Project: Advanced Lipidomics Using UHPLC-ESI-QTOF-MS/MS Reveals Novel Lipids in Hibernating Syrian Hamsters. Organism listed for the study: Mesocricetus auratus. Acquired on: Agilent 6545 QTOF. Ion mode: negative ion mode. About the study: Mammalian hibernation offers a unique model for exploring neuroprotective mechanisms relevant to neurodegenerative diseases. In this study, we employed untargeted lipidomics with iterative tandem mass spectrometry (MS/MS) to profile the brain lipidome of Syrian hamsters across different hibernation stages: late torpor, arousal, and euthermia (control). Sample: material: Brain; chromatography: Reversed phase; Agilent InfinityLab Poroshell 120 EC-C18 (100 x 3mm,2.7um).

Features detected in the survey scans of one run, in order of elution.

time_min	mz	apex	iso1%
11.25	878.631	3.5e3	50
11.25	1042.638	1.6e3	58
11.25	116.928	1.4e3	-
11.25	876.556	9.4e2	54
11.25	822.626	7.1e2	-
11.25	1524.178	6.8e2	-
11.25	703.555	6.1e2	-
11.25	880.593	6.0e2	73
11.27	1020.656	2.1e3	71
11.27	810.549	8.8e2	-
11.27	972.553	1.1e3	57
11.27	98.939	8.7e2	-
11.28	905.745	1.0e3	-
11.28	858.732	6.4e2	-
11.28	890.549	2.6e3	-
11.29	99.023	2.5e3	-
11.29	126.058	1.3e3	-
11.29	728.549	2.5e3	32
11.29	856.742	2.4e3	53
11.29	876.711	1.7e3	68
11.29	842.727	2.8e3	56
11.29	870.758	1.6e3	68
11.29	1054.555	7.1e2	54
11.29	753.554	6.3e2	-
11.29	862.694	6.1e2	-
11.29	1124.640	6.1e2	-
11.30	158.975	2.5e3	-
11.30	914.549	1.9e3	42
11.30	703.550	7.9e2	-
11.30	98.027	9.2e2	-
11.30	996.552	8.0e2	56
11.31	890.726	2.1e3	60
11.31	850.813	1.8e3	-
11.31	904.741	1.6e3	-
11.31	846.790	9.2e2	-
11.31	692.598	7.4e2	-
11.31	525.467	6.1e2	-
11.31	626.321	6.0e2	-
11.31	593.531	6.0e2	-
11.31	84.011	2.9e3	-
11.31	663.569	9.1e2	-
11.31	684.523	8.9e2	-
11.32	752.550	2.0e3	-
11.32	665.569	1.4e3	-
11.32	681.536	1.4e3	-
11.32	567.545	1.3e3	-
11.32	884.773	7.5e2	-
11.32	610.540	3.7e3	-
11.32	130.944	2.0e3	-
11.32	696.577	1.3e3	-
11.33	1130.078	2.5e3	89
11.33	584.541	1.9e3	43
11.33	664.516	7.0e2	-
11.33	646.503	1.4e3	43
11.34	631.545	9.8e2	-
11.34	640.552	8.3e2	-
11.34	611.543	1.9e3	30
11.34	647.463	1.6e3	-
11.34	592.528	1.4e3	-
11.34	655.569	9.8e2	-
11.34	908.647	6.7e2	73
11.34	668.545	6.4e2	-
11.34	844.731	6.0e2	-
11.34	664.567	3.7e3	-
11.34	604.516	2.9e3	-
11.34	638.537	6.9e2	42
11.34	638.570	6.3e2	-
11.35	666.511	8.5e2	-
11.35	607.541	7.6e2	-
11.35	1145.653	6.3e2	-
11.35	654.566	1.8e3	-
11.35	1064.655	7.7e2	53
11.35	697.578	7.4e2	-
11.36	982.652	1.9e3	38
11.36	685.573	7.2e2	-
11.36	656.547	6.1e2	53
11.37	900.649	3.2e3	-
11.37	921.628	6.0e2	70
11.38	981.649	3.4e3	-
11.38	802.639	6.5e2	-
11.38	676.523	3.0e3	-
11.38	1063.652	1.3e3	-
11.38	901.652	1.1e3	-
11.39	793.597	7.8e2	54
11.39	861.484	7.4e2	61
11.39	1067.618	1.8e3	-
11.40	1148.618	1.4e3	57
11.40	677.526	9.1e2	-
11.40	623.545	7.8e2	-
11.41	925.662	7.2e2	-
11.42	983.017	1.2e3	-
11.42	878.564	9.9e2	47
11.42	1066.615	3.4e3	-
11.42	843.657	2.5e3	54
11.42	757.499	9.6e2	-
11.42	905.600	8.1e2	-
11.42	924.591	6.3e2	63
11.42	622.541	1.6e3	-
11.42	482.325	7.5e2	-
11.42	976.636	6.8e2	56
